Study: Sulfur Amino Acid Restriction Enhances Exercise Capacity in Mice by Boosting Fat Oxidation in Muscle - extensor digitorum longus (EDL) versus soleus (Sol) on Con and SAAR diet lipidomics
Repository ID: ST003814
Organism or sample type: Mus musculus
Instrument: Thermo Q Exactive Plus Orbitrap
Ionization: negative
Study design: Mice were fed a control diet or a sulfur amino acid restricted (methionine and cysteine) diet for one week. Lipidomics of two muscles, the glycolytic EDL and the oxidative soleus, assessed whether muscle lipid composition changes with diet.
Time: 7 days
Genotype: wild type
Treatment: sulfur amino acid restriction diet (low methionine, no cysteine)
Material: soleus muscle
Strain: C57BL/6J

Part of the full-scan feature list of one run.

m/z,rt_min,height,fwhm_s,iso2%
931.760,17.98,1.0e6,21,-
779.594,17.98,2.7e5,96,-
657.596,17.98,2.0e5,24,41
992.773,17.98,1.4e5,13,-
491.483,17.98,1.4e5,13,-
760.277,17.98,1.3e5,14,-
939.849,17.98,1.2e5,134,-
694.673,18.01,7.7e5,8,-
873.864,18.01,3.1e5,11,-
995.748,18.01,2.2e5,36,-
736.683,18.05,8.9e5,8,-
792.631,18.05,1.8e5,7,-
913.896,18.05,1.6e5,10,-
551.338,18.05,1.3e5,183,-
976.745,18.08,1.2e6,15,30
619.641,18.08,8.5e5,38,10
683.595,18.08,2.5e5,75,-
723.725,18.08,1.8e5,36,-
881.744,18.08,1.7e5,18,-
932.764,18.10,6.3e5,22,-
924.759,18.10,5.1e5,13,-
605.624,18.10,3.1e5,47,-
788.661,18.10,2.7e5,81,-
832.742,18.10,1.4e5,10,-
711.615,18.12,1.7e5,7,-
903.685,18.12,1.4e5,17,-
957.776,18.15,7.4e5,24,-
899.712,18.15,1.8e5,11,75
907.761,18.17,7.7e5,14,16
961.766,18.17,2.5e5,18,-
808.740,18.17,2.0e5,11,-
606.627,18.17,1.5e5,47,-
860.512,18.19,4.8e5,11,-
981.859,18.19,3.7e5,11,-
883.717,18.19,3.2e5,13,44
999.786,18.19,3.2e5,14,-
758.960,18.19,2.2e5,21,-
950.775,18.22,1.1e6,20,-
782.724,18.22,5.6e5,11,-
738.699,18.22,5.1e5,11,-
